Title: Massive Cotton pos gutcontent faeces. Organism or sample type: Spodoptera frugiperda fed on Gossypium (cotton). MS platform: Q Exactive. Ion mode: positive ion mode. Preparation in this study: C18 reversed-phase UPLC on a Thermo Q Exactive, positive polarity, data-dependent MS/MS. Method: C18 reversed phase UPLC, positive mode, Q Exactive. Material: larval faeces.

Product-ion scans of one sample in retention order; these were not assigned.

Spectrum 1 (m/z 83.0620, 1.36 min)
56.0503 ; intensité 1000
57.7524 ; intensité 303
72.0286 ; intensité 891
73.3660 ; intensité 366
79.8004 ; intensité 338

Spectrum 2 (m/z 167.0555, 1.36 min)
84.9603 ; intensité 1000
93.0705 ; intensité 11
102.9707 ; intensité 102
107.0861 ; intensité 16
120.9812 ; intensité 18
125.9865 ; intensité 45
143.9969 ; intensité 46
148.9769 ; intensité 16
149.0450 ; intensité 51
149.0967 ; intensité 11
151.0244 ; intensité 16
167.0555 ; intensité 124

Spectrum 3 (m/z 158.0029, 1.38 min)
54.9475 ; intensité 21
63.0028 ; intensité 15
67.0546 ; intensité 12
70.9425 ; intensité 63
72.9582 ; intensité 11
78.9977 ; intensité 105
88.9529 ; intensité 34
95.9740 ; intensité 58
97.0081 ; intensité 163
102.0917 ; intensité 13
106.9924 ; intensité 635
109.9182 ; intensité 10
111.9688 ; intensité 457
125.0028 ; intensité 1000
129.9792 ; intensité 104
130.0173 ; intensité 12
139.9632 ; intensité 65
158.0027 ; intensité 46

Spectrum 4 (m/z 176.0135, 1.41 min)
63.0027 ; intensité 18
78.9977 ; intensité 106
97.0082 ; intensité 127
106.9925 ; intensité 830
111.9690 ; intensité 31
113.9844 ; intensité 30
116.9767 ; intensité 40
118.0865 ; intensité 31
122.0194 ; intensité 50
125.0029 ; intensité 1000
129.9794 ; intensité 23
130.0085 ; intensité 27
130.0172 ; intensité 32
148.0188 ; intensité 73
157.9741 ; intensité 33
158.0031 ; intensité 580
166.0291 ; intensité 35
176.0135 ; intensité 226

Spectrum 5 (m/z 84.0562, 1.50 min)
56.0502 ; intensité 72
63.0660 ; intensité 40
72.0286 ; intensité 59
80.9730 ; intensité 35
84.0562 ; intensité 1000

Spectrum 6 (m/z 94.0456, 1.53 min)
62.0245 ; intensité 430
71.0298 ; intensité 1000
80.0350 ; intensité 33

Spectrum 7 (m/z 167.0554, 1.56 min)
84.9603 ; intensité 1000
102.9707 ; intensité 119
107.0860 ; intensité 13
120.9812 ; intensité 18
121.1013 ; intensité 12
125.9864 ; intensité 53
143.9671 ; intensité 12
143.9968 ; intensité 46
148.9761 ; intensité 14
149.0448 ; intensité 64
149.0961 ; intensité 12
167.0555 ; intensité 125

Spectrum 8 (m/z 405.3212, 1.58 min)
95.9198 ; intensité 22
135.0300 ; intensité 39
151.0243 ; intensité 496
169.0349 ; intensité 1000
171.0143 ; intensité 26
200.9844 ; intensité 29
308.8212 ; intensité 28
320.0559 ; intensité 26
405.3214 ; intensité 411

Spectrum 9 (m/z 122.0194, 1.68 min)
55.0200 ; intensité 27
60.9872 ; intensité 38
63.9941 ; intensité 28
70.0132 ; intensité 28
79.0185 ; intensité 71
82.0807 ; intensité 28
97.0080 ; intensité 66
104.0090 ; intensité 91
112.9077 ; intensité 26
122.0196 ; intensité 1000

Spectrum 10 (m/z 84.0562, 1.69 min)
52.0052 ; intensité 41
56.0502 ; intensité 98
84.0562 ; intensité 1000

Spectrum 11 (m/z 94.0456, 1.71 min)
53.0193 ; intensité 19
62.0245 ; intensité 414
71.0298 ; intensité 1000
80.0013 ; intensité 20
80.0350 ; intensité 66
82.0143 ; intensité 33

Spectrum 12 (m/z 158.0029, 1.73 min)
54.9476 ; intensité 18
70.9424 ; intensité 66
72.9581 ; intensité 12
78.9977 ; intensité 108
84.9602 ; intensité 14
88.9529 ; intensité 19
95.9741 ; intensité 99
97.0081 ; intensité 169
102.0920 ; intensité 25
106.9924 ; intensité 731
111.9688 ; intensité 479
113.9844 ; intensité 13
116.9764 ; intensité 21
125.0028 ; intensité 1000
129.9791 ; intensité 109
139.9632 ; intensité 57
158.0030 ; intensité 46

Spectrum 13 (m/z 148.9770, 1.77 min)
65.0392 ; intensité 270
84.9603 ; intensité 765
121.0288 ; intensité 1000

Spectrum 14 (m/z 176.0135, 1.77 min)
78.9977 ; intensité 72
97.0083 ; intensité 104
106.9924 ; intensité 788
111.9685 ; intensité 24
112.0065 ; intensité 21
113.9843 ; intensité 27
118.0865 ; intensité 41
122.0196 ; intensité 33
125.0028 ; intensité 1000
125.9052 ; intensité 19
129.9792 ; intensité 40
130.0081 ; intensité 37
130.0170 ; intensité 55
147.9691 ; intensité 22
148.0184 ; intensité 65
158.0030 ; intensité 584
166.0291 ; intensité 56
176.0136 ; intensité 216

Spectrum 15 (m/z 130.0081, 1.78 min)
60.9873 ; intensité 26
78.9977 ; intensité 391
88.9532 ; intensité 48
97.0081 ; intensité 1000
102.0136 ; intensité 65
102.0224 ; intensité 34
107.0013 ; intensité 34
120.0239 ; intensité 329
128.0193 ; intensité 34
130.0083 ; intensité 103

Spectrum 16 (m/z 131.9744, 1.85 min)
58.0065 ; intensité 32
72.9377 ; intensité 33
80.9934 ; intensité 133
90.9040 ; intensité 105
97.0082 ; intensité 40
99.0038 ; intensité 469
104.0091 ; intensité 95
112.9296 ; intensité 36
122.0196 ; intensité 1000
131.9747 ; intensité 66

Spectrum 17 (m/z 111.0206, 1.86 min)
56.9655 ; intensité 72
60.0451 ; intensité 47
69.0454 ; intensité 41
78.9998 ; intensité 146
79.0185 ; intensité 136
83.0610 ; intensité 46
88.0049 ; intensité 1000
93.0703 ; intensité 36
97.0102 ; intensité 155
106.0044 ; intensité 41

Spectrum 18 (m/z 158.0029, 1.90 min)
54.9476 ; intensité 29
60.9872 ; intensité 13
70.9425 ; intensité 66
78.9977 ; intensité 110
84.9604 ; intensité 12
88.9529 ; intensité 39
95.0494 ; intensité 12
95.9740 ; intensité 63
97.0082 ; intensité 153
99.8889 ; intensité 13
106.9924 ; intensité 640
111.9688 ; intensité 440
125.0029 ; intensité 1000
128.9714 ; intensité 17
129.9792 ; intensité 115
139.9634 ; intensité 63
158.0032 ; intensité 40

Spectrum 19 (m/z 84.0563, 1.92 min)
56.0502 ; intensité 113
56.9483 ; intensité 29
72.0287 ; intensité 75
82.1174 ; intensité 28
84.0563 ; intensité 1000

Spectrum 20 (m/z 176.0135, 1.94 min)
78.9977 ; intensité 57
96.8548 ; intensité 15
97.0082 ; intensité 109
106.9924 ; intensité 737
113.9846 ; intensité 17
116.9768 ; intensité 16
118.0869 ; intensité 42
122.0199 ; intensité 16
125.0028 ; intensité 1000
129.9792 ; intensité 45
130.0088 ; intensité 18
130.0169 ; intensité 40
148.0187 ; intensité 31
157.9641 ; intensité 15
157.9739 ; intensité 28
158.0030 ; intensité 551
166.0296 ; intensité 37
176.0136 ; intensité 171

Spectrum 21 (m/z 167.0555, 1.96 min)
84.9603 ; intensité 1000
102.9707 ; intensité 108
107.0860 ; intensité 13
120.9812 ; intensité 16
125.9866 ; intensité 48
143.9672 ; intensité 12
143.9970 ; intensité 42
148.9769 ; intensité 11
149.0450 ; intensité 59
151.0246 ; intensité 12
167.0555 ; intensité 106

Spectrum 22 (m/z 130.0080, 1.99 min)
57.0704 ; intensité 24
60.9871 ; intensité 37
68.9529 ; intensité 34
78.9976 ; intensité 357
84.0122 ; intensité 25
88.9531 ; intensité 44
97.0081 ; intensité 1000
102.0135 ; intensité 61
106.9924 ; intensité 35
120.0239 ; intensité 341
123.8395 ; intensité 20
125.0025 ; intensité 30
130.0080 ; intensité 70

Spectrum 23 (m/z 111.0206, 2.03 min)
55.0548 ; intensité 33
56.9655 ; intensité 100
60.0451 ; intensité 33
61.0791 ; intensité 25
69.0708 ; intensité 27
70.0136 ; intensité 31
70.0160 ; intensité 21
78.9996 ; intensité 77
79.0183 ; intensité 85
83.0497 ; intensité 42
83.0609 ; intensité 25
88.0049 ; intensité 1000
97.0101 ; intensité 180
98.9960 ; intensité 24
101.9856 ; intensité 23

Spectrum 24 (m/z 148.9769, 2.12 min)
84.9604 ; intensité 792
112.0858 ; intensité 232
121.0288 ; intensité 1000

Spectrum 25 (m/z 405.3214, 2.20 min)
60.0867 ; intensité 24
119.8693 ; intensité 29
130.1583 ; intensité 26
135.0293 ; intensité 74
151.0243 ; intensité 539
163.1532 ; intensité 32
169.0347 ; intensité 1000
216.8473 ; intensité 51
216.8638 ; intensité 36
387.3110 ; intensité 54
405.3211 ; intensité 400

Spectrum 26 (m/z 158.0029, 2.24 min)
54.9476 ; intensité 33
60.9872 ; intensité 13
63.0029 ; intensité 14
70.9425 ; intensité 52
78.9977 ; intensité 121
87.9145 ; intensité 11
88.9530 ; intensité 34
95.9740 ; intensité 54
97.0082 ; intensité 159
106.9925 ; intensité 667
111.9688 ; intensité 432
116.9475 ; intensité 12
125.0029 ; intensité 1000
128.9716 ; intensité 15
129.9791 ; intensité 103
134.9872 ; intensité 13
139.9634 ; intensité 60
158.0035 ; intensité 47

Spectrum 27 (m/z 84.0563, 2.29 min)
56.0502 ; intensité 94
64.8918 ; intensité 37
72.0285 ; intensité 68
84.0563 ; intensité 1000

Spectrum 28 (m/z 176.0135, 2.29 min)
78.9978 ; intensité 70
79.0060 ; intensité 17
97.0082 ; intensité 121
106.9925 ; intensité 748
111.9689 ; intensité 21
112.0068 ; intensité 18
116.9767 ; intensité 19
118.0866 ; intensité 29
122.0197 ; intensité 40
125.0028 ; intensité 1000
129.9792 ; intensité 30
130.0080 ; intensité 20
130.0169 ; intensité 40
148.0188 ; intensité 51
157.9744 ; intensité 23
158.0030 ; intensité 550
166.0291 ; intensité 45
176.0135 ; intensité 253

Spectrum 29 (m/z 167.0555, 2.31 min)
84.9603 ; intensité 1000
102.9707 ; intensité 102
107.0860 ; intensité 12
120.9812 ; intensité 17
125.9866 ; intensité 49
143.9969 ; intensité 46
148.9762 ; intensité 15
149.0451 ; intensité 51
149.0961 ; intensité 13
151.0242 ; intensité 11
167.0555 ; intensité 103

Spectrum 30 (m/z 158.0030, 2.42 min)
54.9476 ; intensité 20
59.9729 ; intensité 12
63.0028 ; intensité 11
70.9424 ; intensité 61
78.9977 ; intensité 109
86.9372 ; intensité 11
88.9529 ; intensité 28
95.9741 ; intensité 65
97.0082 ; intensité 192
102.0919 ; intensité 16
106.9924 ; intensité 635
108.9972 ; intensité 13
111.9688 ; intensité 394
113.9839 ; intensité 12
125.0028 ; intensité 1000
129.9792 ; intensité 125
139.9633 ; intensité 59
158.0029 ; intensité 37

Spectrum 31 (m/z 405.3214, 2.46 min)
77.0537 ; intensité 32
133.8283 ; intensité 30
135.0290 ; intensité 29
137.0089 ; intensité 33
151.0243 ; intensité 494
169.0348 ; intensité 1000
216.8510 ; intensité 44
217.0728 ; intensité 38
241.2073 ; intensité 31
305.8543 ; intensité 30
308.1501 ; intensité 31
363.9168 ; intensité 40
387.3108 ; intensité 47
405.3216 ; intensité 323

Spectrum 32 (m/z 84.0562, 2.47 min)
56.0502 ; intensité 131
58.9815 ; intensité 38
84.0563 ; intensité 1000

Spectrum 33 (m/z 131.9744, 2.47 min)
72.9378 ; intensité 43
73.1069 ; intensité 29
80.9935 ; intensité 81
90.9038 ; intensité 141
97.0081 ; intensité 35
99.0038 ; intensité 444
104.0093 ; intensité 132
112.8795 ; intensité 33
119.0570 ; intensité 28
122.0196 ; intensité 1000
131.9746 ; intensité 41

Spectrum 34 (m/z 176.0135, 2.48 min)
78.9977 ; intensité 84
97.0080 ; intensité 136
106.9924 ; intensité 894
111.9685 ; intensité 27
113.9846 ; intensité 21
116.9765 ; intensité 31
118.0866 ; intensité 21
122.0194 ; intensité 50
125.0028 ; intensité 1000
129.9791 ; intensité 28
130.0081 ; intensité 39
130.0169 ; intensité 53
147.9697 ; intensité 21
148.0186 ; intensité 55
152.9979 ; intensité 21
158.0030 ; intensité 668
166.0293 ; intensité 42
176.0135 ; intensité 242

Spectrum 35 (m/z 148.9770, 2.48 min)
60.9602 ; intensité 256
84.9602 ; intensité 1000
93.0701 ; intensité 357
121.0287 ; intensité 799

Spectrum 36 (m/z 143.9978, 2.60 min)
69.9647 ; intensité 41
75.8782 ; intensité 46
84.9603 ; intensité 186
85.9637 ; intensité 55
93.0371 ; intensité 57
93.0502 ; intensité 44
99.0049 ; intensité 47
104.0089 ; intensité 59
105.0036 ; intensité 43
119.9733 ; intensité 47
121.9663 ; intensité 131
122.0196 ; intensité 1000
137.1252 ; intensité 44

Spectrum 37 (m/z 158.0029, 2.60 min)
54.9477 ; intensité 60
56.9655 ; intensité 42
70.9426 ; intensité 135
78.9975 ; intensité 125
84.0120 ; intensité 45
84.9602 ; intensité 102
88.9527 ; intensité 69
95.9740 ; intensité 199
97.0080 ; intensité 162
102.0224 ; intensité 43
102.0919 ; intensité 47
106.9924 ; intensité 839
111.9688 ; intensité 1000
125.0028 ; intensité 966
129.9792 ; intensité 265
130.0170 ; intensité 204
139.9633 ; intensité 153
158.0030 ; intensité 50

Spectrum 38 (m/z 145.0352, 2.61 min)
57.9011 ; intensité 55
63.0900 ; intensité 59
84.9603 ; intensité 500
85.9635 ; intensité 234
97.0447 ; intensité 55
105.0033 ; intensité 77
121.9663 ; intensité 290
122.0196 ; intensité 1000
130.9083 ; intensité 57

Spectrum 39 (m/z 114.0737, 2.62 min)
55.0225 ; intensité 20
55.0550 ; intensité 21
56.9655 ; intensité 24
69.0705 ; intensité 47
72.9378 ; intensité 1000
73.0475 ; intensité 530
79.0548 ; intensité 60
85.9918 ; intensité 22
90.9483 ; intensité 345
91.0579 ; intensité 629
96.0813 ; intensité 39
104.9081 ; intensité 19
108.9588 ; intensité 38

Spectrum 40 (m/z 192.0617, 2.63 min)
64.0078 ; intensité 16
68.9828 ; intensité 37
82.0144 ; intensité 52
84.9603 ; intensité 51
86.9562 ; intensité 28
86.9932 ; intensité 34
100.0247 ; intensité 53
102.0223 ; intensité 23
103.9462 ; intensité 17
110.0092 ; intensité 241
118.0349 ; intensité 18
128.0195 ; intensité 1000
132.9028 ; intensité 104
146.0299 ; intensité 132
151.0350 ; intensité 23
169.0345 ; intensité 25

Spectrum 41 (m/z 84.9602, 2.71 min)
56.9655 ; intensité 558
71.0297 ; intensité 13
71.9526 ; intensité 123
84.9604 ; intensité 1000

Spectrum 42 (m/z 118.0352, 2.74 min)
53.9271 ; intensité 438
59.0737 ; intensité 1000
72.0815 ; intensité 926
88.0309 ; intensité 552
94.9911 ; intensité 652
100.0248 ; intensité 677
100.8880 ; intensité 595

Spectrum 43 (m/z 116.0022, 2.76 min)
56.9655 ; intensité 1000
58.0659 ; intensité 164
67.0218 ; intensité 32
74.9383 ; intensité 46
75.0268 ; intensité 37
88.0762 ; intensité 41
93.0372 ; intensité 42
97.9919 ; intensité 53
99.0922 ; intensité 117
110.8535 ; intensité 39

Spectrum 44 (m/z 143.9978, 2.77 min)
56.9654 ; intensité 71
57.9182 ; intensité 54
84.9603 ; intensité 535
85.9636 ; intensité 284
102.9708 ; intensité 74
121.9666 ; intensité 123
122.0196 ; intensité 1000
125.1033 ; intensité 64

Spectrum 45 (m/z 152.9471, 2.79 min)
70.9804 ; intensité 108
78.9977 ; intensité 35
84.0120 ; intensité 199
84.9603 ; intensité 16
88.9530 ; intensité 30
88.9908 ; intensité 146
95.0609 ; intensité 18
97.0081 ; intensité 81
102.0224 ; intensité 321
106.9925 ; intensité 64
107.0013 ; intensité 121
112.0067 ; intensité 282
120.0329 ; intensité 76
125.0028 ; intensité 77
129.0203 ; intensité 24
130.0171 ; intensité 1000
134.9960 ; intensité 66
148.0276 ; intensité 117

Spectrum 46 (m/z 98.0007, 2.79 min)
56.9655 ; intensité 1000
77.9230 ; intensité 40
79.9372 ; intensité 42

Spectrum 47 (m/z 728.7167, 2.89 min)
77.8786 ; intensité 65
82.0297 ; intensité 59
89.9602 ; intensité 59
113.9251 ; intensité 60
122.9249 ; intensité 1000
124.9227 ; intensité 70
167.0402 ; intensité 67
172.9586 ; intensité 67
190.9119 ; intensité 285
192.1360 ; intensité 61
206.8856 ; intensité 348
216.7993 ; intensité 167
258.8990 ; intensité 211
274.8733 ; intensité 645
394.7931 ; intensité 63
461.1622 ; intensité 79

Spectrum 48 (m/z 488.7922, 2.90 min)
58.0503 ; intensité 42
70.1041 ; intensité 34
94.9827 ; intensité 38
102.9776 ; intensité 42
122.9249 ; intensité 1000
143.1537 ; intensité 38
171.8273 ; intensité 40
183.0480 ; intensité 43
236.9049 ; intensité 42
244.7238 ; intensité 43
252.8823 ; intensité 177
329.8294 ; intensité 41
336.8438 ; intensité 180
338.4113 ; intensité 49

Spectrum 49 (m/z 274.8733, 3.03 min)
53.9855 ; intensité 37
59.0611 ; intensité 98
90.9772 ; intensité 43
122.9249 ; intensité 1000
130.0066 ; intensité 61
154.0062 ; intensité 44
158.9852 ; intensité 46
171.0332 ; intensité 283
172.0166 ; intensité 67
189.0436 ; intensité 510
190.9121 ; intensité 38
216.9503 ; intensité 86
217.0386 ; intensité 163
234.9612 ; intensité 34

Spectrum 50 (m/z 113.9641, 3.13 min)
62.0891 ; intensité 33
69.0705 ; intensité 31
72.9378 ; intensité 1000
73.0475 ; intensité 649
90.9482 ; intensité 285
91.0580 ; intensité 622
108.9587 ; intensité 35
113.9643 ; intensité 186

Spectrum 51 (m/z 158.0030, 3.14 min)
57.0580 ; intensité 40
58.0658 ; intensité 42
70.9424 ; intensité 84
78.9977 ; intensité 98
84.9602 ; intensité 116
85.0903 ; intensité 31
95.9740 ; intensité 78
97.0081 ; intensité 232
106.9924 ; intensité 724
111.9688 ; intensité 569
116.9767 ; intensité 31
125.0028 ; intensité 1000
128.0421 ; intensité 493
129.9791 ; intensité 139
137.0472 ; intensité 500
139.9634 ; intensité 66
149.0654 ; intensité 206
158.0027 ; intensité 39

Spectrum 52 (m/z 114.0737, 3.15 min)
51.0191 ; intensité 29
63.0190 ; intensité 28
68.0039 ; intensité 25
68.0501 ; intensité 40
72.9378 ; intensité 1000
73.0475 ; intensité 639
90.9483 ; intensité 383
91.0580 ; intensité 820
96.0814 ; intensité 48
108.9586 ; intensité 34

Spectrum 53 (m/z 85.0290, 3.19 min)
56.9654 ; intensité 49
57.0342 ; intensité 222
70.9701 ; intensité 30
76.0203 ; intensité 32
85.0290 ; intensité 1000

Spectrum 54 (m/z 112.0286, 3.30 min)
56.9656 ; intensité 101
56.9999 ; intensité 24
62.0026 ; intensité 23
66.0051 ; intensité 106
70.0661 ; intensité 15
70.9426 ; intensité 29
75.0104 ; intensité 885
79.9971 ; intensité 19
81.0104 ; intensité 50
84.0156 ; intensité 1000
89.0026 ; intensité 124
90.0158 ; intensité 61
93.0210 ; intensité 75
97.9346 ; intensité 15
98.0077 ; intensité 15
103.0235 ; intensité 18
112.0289 ; intensité 14

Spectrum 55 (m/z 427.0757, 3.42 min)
158.9966 ; intensité 124
170.9965 ; intensité 240
182.9966 ; intensité 155
189.0072 ; intensité 66
201.0073 ; intensité 257
219.0180 ; intensité 170
219.0430 ; intensité 108
235.0373 ; intensité 116
243.0176 ; intensité 238
261.0283 ; intensité 1000
265.0227 ; intensité 119
273.0280 ; intensité 111
279.0390 ; intensité 237
291.0390 ; intensité 96
321.0493 ; intensité 282
351.0594 ; intensité 80
381.1581 ; intensité 114
427.0764 ; intensité 265

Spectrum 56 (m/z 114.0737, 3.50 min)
72.9378 ; intensité 773
73.0475 ; intensité 818
90.9483 ; intensité 272
91.0579 ; intensité 1000
96.0812 ; intensité 82

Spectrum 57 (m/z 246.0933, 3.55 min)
60.0451 ; intensité 26
82.0657 ; intensité 21
97.9918 ; intensité 49
100.0249 ; intensité 45
116.0024 ; intensité 35
118.0353 ; intensité 32
128.0196 ; intensité 422
141.1022 ; intensité 28
142.0499 ; intensité 32
142.0865 ; intensité 40
146.0299 ; intensité 1000
159.0616 ; intensité 110
164.0404 ; intensité 132
169.0973 ; intensité 23
176.9722 ; intensité 44
187.0565 ; intensité 821
187.1077 ; intensité 65
205.0676 ; intensité 39

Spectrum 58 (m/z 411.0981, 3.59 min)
73.9832 ; intensité 62
96.9151 ; intensité 63
143.0191 ; intensité 162
155.0189 ; intensité 79
167.0188 ; intensité 88
182.8783 ; intensité 66
185.0296 ; intensité 178
212.2031 ; intensité 64
227.0397 ; intensité 101
245.0506 ; intensité 1000
257.0501 ; intensité 68
263.0603 ; intensité 79
275.0607 ; intensité 143
322.7340 ; intensité 63
357.3411 ; intensité 62
363.1231 ; intensité 61
365.0926 ; intensité 76
411.0982 ; intensité 98

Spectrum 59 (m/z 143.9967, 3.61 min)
84.0814 ; intensité 45
84.9603 ; intensité 1000
97.9916 ; intensité 57
98.0605 ; intensité 14
102.9707 ; intensité 105
116.0023 ; intensité 76
134.0125 ; intensité 30

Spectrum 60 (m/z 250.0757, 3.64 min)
128.9508 ; intensité 114
131.9746 ; intensité 73
132.9824 ; intensité 61
144.9822 ; intensité 67
146.9615 ; intensité 82
148.9770 ; intensité 143
166.9879 ; intensité 109
176.9720 ; intensité 558
190.0038 ; intensité 369
190.9875 ; intensité 220
191.0392 ; intensité 82
194.9826 ; intensité 102
208.0141 ; intensité 1000
208.9551 ; intensité 100
208.9979 ; intensité 55
217.9991 ; intensité 65
226.9550 ; intensité 61
236.0089 ; intensité 197
